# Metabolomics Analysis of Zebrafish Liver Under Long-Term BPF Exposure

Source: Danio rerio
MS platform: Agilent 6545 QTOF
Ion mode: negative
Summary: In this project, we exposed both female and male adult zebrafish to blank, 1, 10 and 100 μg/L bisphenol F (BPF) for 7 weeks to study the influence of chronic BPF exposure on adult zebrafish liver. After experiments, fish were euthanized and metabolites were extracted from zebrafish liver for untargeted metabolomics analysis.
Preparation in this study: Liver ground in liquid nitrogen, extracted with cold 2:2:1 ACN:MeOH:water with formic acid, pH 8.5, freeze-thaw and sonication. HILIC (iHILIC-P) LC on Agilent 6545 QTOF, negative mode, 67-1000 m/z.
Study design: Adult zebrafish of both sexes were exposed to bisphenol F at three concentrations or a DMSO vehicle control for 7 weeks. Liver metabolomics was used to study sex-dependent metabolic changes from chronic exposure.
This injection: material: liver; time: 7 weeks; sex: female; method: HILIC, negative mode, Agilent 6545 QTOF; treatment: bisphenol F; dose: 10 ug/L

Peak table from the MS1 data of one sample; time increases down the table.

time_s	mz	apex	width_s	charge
585	166.1	2.6e2	16	-
598	157.1	3.0e2	15	-
601	232.9	3.9e2	76	-
601	81.0	2.9e2	12	-
603	238.9	3.5e2	5	-
607	97.0	4.2e2	84	-
616	81.0	3.4e2	29	-
627	174.0	2.4e2	5	-
629	143.1	3.1e2	50	-
637	115.1	4.1e2	81	-
639	97.0	2.8e2	6	-
645	293.2	3.6e2	208	-
648	97.0	2.9e2	9	-
653	81.0	2.9e2	5	-
654	560.9	3.0e2	58	-
657	97.0	3.2e2	22	-
662	81.0	2.9e2	7	-
672	97.0	3.2e2	10	-
680	116.9	3.1e2	11	-
688	97.0	2.8e2	8	-
689	81.0	3.1e2	10	-
691	107.9	2.6e2	10	-
705	143.1	3.3e2	13	-
706	560.9	2.6e2	6	-
717	560.9	3.0e2	11	-
722	107.9	3.2e2	21	-
734	250.0	3.0e2	33	-
739	194.9	3.1e2	14	-
744	115.1	3.9e2	73	-
747	143.1	3.1e2	13	-
781	339.9	3.1e2	10	-
783	123.9	2.6e2	10	-
784	293.2	2.7e2	9	-
787	107.9	2.5e2	11	-
797	293.2	2.4e2	15	-
807	115.1	3.2e2	13	-
809	81.0	2.9e2	13	-
810	89.0	2.4e2	9	-
813	77.0	3.4e2	34	-
824	115.1	3.7e2	19	-
824	234.9	2.8e2	13	-
827	89.0	2.9e2	12	-
844	115.1	2.7e2	16	-
850	77.0	3.1e2	6	-
861	283.3	4.1e2	83	-
861	81.0	2.6e2	11	-
881	123.9	2.5e2	9	-
882	115.1	3.1e2	25	-
883	81.0	2.6e2	12	-
890	96.0	2.9e2	6	-
890	293.2	2.5e2	5	-
905	96.0	3.1e2	16	-
907	77.0	3.2e2	38	-
919	123.9	3.0e2	25	-
933	133.0	3.5e2	9	-
948	133.0	2.8e2	6	-
949	123.9	2.4e2	9	-
958	77.0	3.8e2	23	-
960	293.2	3.9e2	41	-
964	196.0	4.4e2	34	-
970	265.0	2.7e2	11	-
972	246.0	3.6e2	14	-
976	491.0	3.9e2	26	-
977	183.0	3.1e2	23	-
983	415.0	2.6e2	4	-
990	325.0	3.2e2	22	-
990	95.0	2.7e2	9	-
991	265.0	3.5e2	23	-
996	85.0	3.2e2	9	-
1001	246.0	3.4e2	43	-
1006	103.0	3.7e2	64	-
1011	325.0	2.9e2	15	-
1021	183.0	2.7e2	15	-
1025	85.0	3.1e2	8	-
1032	265.0	2.5e2	8	-
1035	196.0	3.2e2	37	-
1035	85.0	2.9e2	16	-
1042	325.0	3.8e2	21	-
1046	246.0	3.1e2	19	-
1060	103.0	3.7e2	20	-
1065	325.0	3.3e2	25	-
1070	246.0	3.3e2	20	-
1070	491.0	3.2e2	74	-
1071	495.0	2.9e2	5	-
1075	183.0	2.7e2	18	-
1085	957.0	2.6e2	7	-
1090	103.0	4.3e2	112	-
1094	85.0	3.6e2	30	-
1097	95.0	3.2e2	37	-
1099	91.0	3.2e2	10	-
1105	85.0	4.1e2	9	-
1108	183.0	2.9e2	13	-
1112	265.0	3.0e2	13	-
1112	957.0	2.4e2	8	-
1118	196.0	3.4e2	55	-
1124	85.0	3.9e2	11	-
1127	495.0	3.0e2	8	-
1144	246.0	3.4e2	52	-
1151	129.0	2.8e2	12	-
1162	957.0	2.8e2	17	-
